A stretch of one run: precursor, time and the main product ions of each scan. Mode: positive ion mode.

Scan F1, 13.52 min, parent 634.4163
634.4122 [100]
419.2758 [58]
362.9249 [47]
632.6022 [47]
631.5795 [45]
446.2950 [44]
226.9525 [36]
445.2949 [32]
264.2726 [31]
631.4590 [28]
599.3467 [22]
158.9599 [20]
172.1160 [20]
174.1297 [19]
632.5330 [19]
336.9493 [19]
150.1254 [18]
223.1736 [18]
475.2805 [18]
265.2703 [18]
136.1139 [17]
618.6053 [17]
420.2803 [17]
588.4634 [17]
589.4438 [17]
632.4649 [17]
336.2009 [16]
595.5135 [16]
630.5730 [16]
354.1244 [16]
359.2926 [16]
594.3146 [16]
597.4481 [16]
193.1197 [15]
212.1086 [15]
347.2113 [15]

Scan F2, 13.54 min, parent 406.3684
406.3651 [100]
264.2688 [16]
184.0736 [15]
314.7438 [6]
399.8522 [6]
135.0021 [5]
132.9836 [5]
185.0715 [5]
125.0011 [5]
107.0853 [5]
95.0792 [5]
185.8954 [5]
265.2688 [5]
250.1254 [4]
334.1640 [4]
293.2203 [4]
122.0900 [4]
404.3318 [4]
249.1695 [4]
364.9134 [4]
404.3598 [4]
349.3467 [4]
265.9611 [4]
404.2078 [4]
359.1718 [3]
366.3699 [3]
136.1185 [3]
284.2657 [3]
363.3440 [3]
263.1643 [3]
166.0657 [3]
270.9810 [3]
363.2833 [3]
369.2172 [3]
250.1663 [3]
371.3081 [3]

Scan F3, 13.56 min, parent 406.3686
406.3654 [100]
264.2658 [29]
184.0723 [27]
185.0755 [13]
325.1599 [10]
163.0534 [9]
350.3522 [9]
314.7407 [9]
221.1743 [9]
356.7849 [9]
121.0982 [8]
172.1135 [8]
124.9968 [8]
107.0813 [8]
398.2685 [8]
266.2698 [8]
183.8634 [8]
270.9716 [8]
347.2523 [7]
220.2164 [7]
200.1072 [7]
135.0002 [7]
202.9919 [7]
227.1784 [7]
246.9256 [7]
404.3603 [7]
363.3406 [6]
224.9790 [6]
232.9013 [6]
332.3297 [6]
262.2614 [6]
265.2740 [6]
336.9934 [6]
98.9882 [6]
380.9149 [6]
275.1597 [5]

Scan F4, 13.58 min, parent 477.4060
477.4031 [100]
475.1017 [17]
475.3867 [9]
475.3239 [7]
439.3144 [6]
172.1161 [5]
256.2616 [5]
474.0984 [5]
270.9778 [3]
406.3556 [3]
441.2883 [3]
173.1201 [3]
435.3593 [3]
196.1287 [3]
128.1560 [3]
319.2726 [3]
438.3417 [3]
116.0514 [3]
270.0174 [3]
226.8995 [3]
347.3004 [3]
459.3630 [3]
135.0013 [3]
283.2870 [2]
247.1257 [2]
282.2773 [2]
303.2213 [2]
341.0939 [2]
439.1549 [2]
440.3064 [2]
220.7719 [2]
306.1741 [2]
431.3902 [2]
461.2673 [2]
361.1360 [2]
189.0510 [2]

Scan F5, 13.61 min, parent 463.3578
463.3561 [100]
296.2936 [25]
461.3372 [19]
134.9994 [12]
442.8323 [11]
272.1965 [11]
145.9755 [10]
172.1135 [10]
275.9261 [9]
420.3550 [9]
256.2690 [9]
331.3109 [9]
461.4059 [9]
167.9975 [8]
460.3905 [8]
451.8738 [8]
281.2274 [8]
128.1470 [8]
270.9765 [7]
461.2802 [7]
426.1443 [7]
149.0234 [7]
333.1428 [7]
226.9565 [6]
251.1591 [6]
309.2253 [6]
275.1497 [6]
435.9117 [6]
460.3097 [6]
460.0714 [6]
276.1608 [6]
290.1039 [6]
420.0042 [6]
294.1824 [6]
421.3185 [6]
436.3814 [6]

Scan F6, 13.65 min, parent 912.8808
494.5651 [100]
495.5688 [40]
496.5735 [11]
150.1266 [5]
731.6238 [3]
493.3370 [3]
529.2970 [3]
752.9595 [3]
557.3883 [3]
333.2006 [3]
583.4529 [3]
775.5294 [3]
850.6722 [3]
491.9103 [3]
499.3492 [3]
492.5815 [2]
335.2089 [2]
571.4922 [2]
911.2437 [2]
139.1114 [2]
288.1815 [2]
534.2443 [2]
630.4792 [2]
629.3154 [2]
537.3353 [2]
655.2131 [2]
310.9247 [2]
493.2840 [2]
543.4095 [2]
847.5626 [2]
156.1396 [2]
494.4387 [2]
495.3105 [2]
561.5024 [2]
748.5372 [2]
851.6793 [2]

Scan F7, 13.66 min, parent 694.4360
424.1392 [100]
694.4272 [52]
425.1419 [50]
150.1270 [41]
441.3016 [22]
691.4602 [22]
396.1484 [21]
692.4639 [19]
692.6989 [19]
426.1428 [18]
691.6873 [17]
692.5295 [14]
135.1080 [13]
167.1163 [12]
442.3086 [12]
286.0401 [12]
311.2932 [12]
342.1088 [12]
495.2529 [12]
561.5259 [12]
116.0580 [11]
226.9502 [11]
303.1933 [11]
405.2768 [11]
464.3067 [11]
398.1846 [11]
692.7512 [11]
136.1138 [11]
193.1943 [11]
278.1698 [11]
286.1108 [11]
427.1346 [11]
475.3670 [11]
632.6298 [11]
194.0694 [11]
338.1412 [11]

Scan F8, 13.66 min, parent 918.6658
850.6744 [100]
441.2934 [57]
851.6736 [47]
495.5658 [30]
150.1258 [29]
496.5614 [26]
494.5636 [25]
914.7217 [17]
915.7601 [17]
226.9502 [17]
852.6718 [16]
914.7614 [16]
916.7576 [15]
442.2946 [15]
505.4068 [14]
916.6646 [13]
517.4278 [13]
670.6055 [13]
851.7475 [13]
463.3509 [12]
639.4659 [12]
599.5024 [12]
872.6595 [12]
135.0039 [12]
851.1006 [12]
748.5291 [12]
410.2600 [11]
599.5998 [11]
669.4309 [11]
184.8928 [11]
442.1406 [11]
151.1297 [10]
915.6686 [10]
146.9820 [10]
498.5446 [10]
497.2790 [10]

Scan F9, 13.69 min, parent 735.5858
184.0743 [100]
735.5958 [45]
150.1286 [30]
733.5903 [22]
731.5760 [21]
285.3002 [18]
732.5552 [17]
409.2570 [17]
591.5597 [16]
733.8323 [15]
270.9850 [14]
698.9242 [14]
179.9524 [14]
732.3939 [14]
173.0258 [14]
184.8874 [13]
590.5672 [13]
352.3214 [13]
611.5397 [13]
600.8823 [13]
151.1468 [12]
125.0024 [11]
194.1915 [11]
258.1584 [11]
315.1854 [11]
669.5906 [11]
731.4571 [11]
430.9064 [11]
471.2366 [11]
203.0342 [11]
695.5925 [11]
306.1078 [10]
369.3778 [10]
432.9994 [10]
592.5852 [10]
186.0827 [10]

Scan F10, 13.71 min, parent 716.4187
716.4167 [100]
150.1299 [35]
714.5727 [21]
713.4766 [18]
379.7540 [16]
714.6796 [16]
714.5912 [16]
577.5392 [15]
158.9699 [14]
351.1868 [14]
137.0931 [13]
335.2162 [13]
643.5287 [13]
315.1465 [13]
173.1279 [12]
303.2315 [12]
656.5051 [12]
549.3688 [12]
649.5353 [12]
294.9416 [12]
511.3705 [12]
642.5799 [11]
698.5560 [11]
477.3404 [11]
200.9489 [11]
226.9539 [11]
261.1343 [11]
309.2915 [11]
538.3554 [11]
184.8874 [11]
346.1292 [11]

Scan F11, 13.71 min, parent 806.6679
441.2960 [100]
442.2992 [40]
443.3012 [23]
150.1265 [21]
449.0509 [13]
217.1056 [13]
210.0990 [8]
134.9993 [8]
401.0013 [8]
804.7064 [8]
804.5450 [7]
461.2756 [7]
310.3004 [7]
388.3531 [7]
771.0004 [7]
774.5104 [7]
243.2054 [7]
574.1931 [7]
784.8889 [7]
184.0767 [6]
238.0561 [6]
494.5490 [6]
268.1173 [6]
442.1811 [6]
763.5637 [6]
136.1161 [6]
389.2445 [6]
447.1098 [6]
615.4092 [6]
760.5311 [6]
211.1127 [6]
385.0858 [6]
530.8733 [6]
682.4855 [6]
786.8523 [6]
626.6025 [5]

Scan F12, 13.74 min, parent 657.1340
603.5327 [100]
150.1282 [51]
339.2894 [47]
604.5380 [39]
340.2899 [29]
164.1479 [26]
591.4947 [23]
441.2978 [18]
116.0569 [16]
622.5494 [16]
153.1254 [15]
621.5269 [15]
485.0070 [13]
210.0949 [13]
357.3188 [13]
110.1029 [12]
442.3047 [12]
153.1451 [12]
654.3173 [12]
223.9622 [11]
334.0660 [11]
589.5213 [11]
623.4982 [11]
300.0035 [11]
613.5134 [11]
151.1144 [11]
211.1040 [11]
615.4738 [11]
592.3951 [11]
605.5505 [10]
653.4471 [10]
268.0787 [10]
642.4946 [10]
125.1347 [10]
191.9976 [10]
604.3562 [10]

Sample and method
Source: Streptococcus parasanguinis
MS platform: maXis
Preparation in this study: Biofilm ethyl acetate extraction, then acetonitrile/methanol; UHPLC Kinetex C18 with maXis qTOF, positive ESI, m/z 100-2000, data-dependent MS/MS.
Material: biofilm extract
Study: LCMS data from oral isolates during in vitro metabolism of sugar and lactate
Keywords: oral bacteria
